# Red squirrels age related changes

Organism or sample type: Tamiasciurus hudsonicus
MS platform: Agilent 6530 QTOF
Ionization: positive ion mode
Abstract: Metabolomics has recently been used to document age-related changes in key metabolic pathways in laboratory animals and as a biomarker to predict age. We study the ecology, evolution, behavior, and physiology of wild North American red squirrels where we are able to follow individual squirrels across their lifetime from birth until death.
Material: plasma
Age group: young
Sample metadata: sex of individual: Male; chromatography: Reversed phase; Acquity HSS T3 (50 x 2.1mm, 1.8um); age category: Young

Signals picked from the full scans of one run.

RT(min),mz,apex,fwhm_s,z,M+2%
18.56,331.227,2.4e4,5,-,-
18.59,437.201,9.1e4,5,1,6
18.59,459.199,7.7e4,5,1,-
18.59,137.060,4.3e4,5,1,-
18.59,454.244,3.0e4,5,1,7
18.59,432.239,2.9e4,5,1,-
18.60,302.216,2.4e5,5,1,6
18.60,415.212,5.9e4,5,1,6
18.60,716.419,4.7e4,4,1,16
18.60,404.301,4.5e4,6,1,4
18.61,337.199,5.1e4,5,1,4
18.72,552.258,2.6e4,5,1,-
18.77,357.190,2.4e4,5,1,-
18.78,237.154,3.8e4,4,-,-
18.85,620.401,4.3e4,6,1,9
18.91,358.296,4.1e4,5,1,4
18.98,84.960,2.9e4,138,-,-
19.00,323.220,3.9e4,4,1,-
19.01,580.371,2.2e5,6,1,7
19.02,249.183,8.2e4,5,1,3
19.03,191.180,4.5e4,5,1,-
19.03,209.191,3.6e4,5,1,-
19.03,223.206,2.8e4,5,1,-
19.13,328.231,4.5e4,5,1,8
19.28,249.183,4.0e4,5,1,-
19.28,353.231,3.6e4,5,1,-
19.28,191.179,2.6e4,5,1,-
19.40,325.234,2.5e4,4,1,-
19.40,997.658,5.2e4,11,-,-
19.40,872.828,4.4e4,11,-,-
19.40,872.706,2.9e4,10,2,-
19.40,325.236,2.5e4,4,1,-
19.41,997.518,6.1e4,11,-,-
19.41,997.376,5.7e4,11,1,-
19.41,872.951,4.5e4,11,-,-
19.41,997.235,4.1e4,11,-,-
19.41,997.798,4.1e4,11,-,-
19.41,873.075,3.9e4,12,-,-
19.42,968.794,3.4e4,12,-,-
19.43,969.076,9.0e4,11,-,-
19.43,848.066,5.3e4,11,-,-
19.43,848.313,4.7e4,12,-,-
19.43,440.299,2.9e4,5,1,5
19.43,997.938,2.9e4,11,1,-
19.43,969.777,2.7e4,11,-,-
19.43,461.216,2.6e4,5,1,-
19.44,418.318,4.3e5,5,1,4
19.44,969.357,8.4e4,11,1,-
19.44,968.935,6.6e4,11,-,-
19.44,969.498,6.3e4,11,-,-
19.44,848.190,5.4e4,11,-,-
19.44,969.638,4.3e4,11,-,-
19.44,848.558,2.6e4,11,-,-
19.45,969.217,9.4e4,12,-,-
19.45,847.943,3.8e4,12,2,-
19.47,411.180,1.3e5,6,1,4
19.47,634.418,7.5e4,5,1,9
19.57,512.335,2.5e4,5,1,7
19.63,303.157,5.8e4,5,1,-
19.68,503.335,3.7e4,5,1,7
19.69,445.332,5.6e4,4,1,6
19.72,335.221,2.4e5,5,1,-
19.72,313.238,2.7e4,5,1,-
19.86,261.147,1.8e5,5,1,-
19.86,239.165,8.3e4,5,1,-
19.93,291.193,2.7e4,4,1,7
20.01,371.205,5.5e4,5,1,-
20.02,851.550,2.7e4,4,1,19
20.03,481.354,4.5e5,5,1,6
20.03,503.335,1.5e5,5,1,6
20.03,983.680,1.2e5,4,1,22
20.07,307.189,2.4e4,5,1,-
20.11,261.147,1.7e5,6,1,-
20.11,239.165,1.0e5,6,1,-
20.11,354.247,2.9e4,5,1,-
20.20,432.333,2.3e4,5,1,-
20.25,263.163,2.2e5,5,1,-
20.25,335.220,2.8e4,9,1,-
20.25,241.180,7.0e4,5,1,2
20.40,279.232,3.1e4,5,1,5
20.40,297.243,2.9e4,5,1,4
20.40,315.253,2.6e4,5,1,-
20.40,239.164,2.4e4,6,1,-
20.40,337.236,2.3e5,6,1,3
20.43,409.220,5.1e4,5,1,5
20.54,421.220,9.3e4,5,1,-
20.54,205.195,3.6e4,5,1,-
20.56,335.221,2.3e4,5,1,-
20.76,125.986,4.6e4,26,-,-
20.81,301.142,3.0e4,4,1,-
20.85,289.154,9.9e4,4,1,-
20.86,267.172,1.4e5,5,1,-
20.87,446.348,3.1e4,5,1,5
20.88,339.251,2.6e4,5,1,-
20.90,850.107,4.1e4,6,-,-
20.91,935.028,1.4e5,7,-,-
20.91,937.472,2.3e4,6,-,-
20.97,301.142,2.7e4,4,1,-
21.08,385.222,2.4e4,4,1,-
21.11,403.246,3.4e4,3,1,-
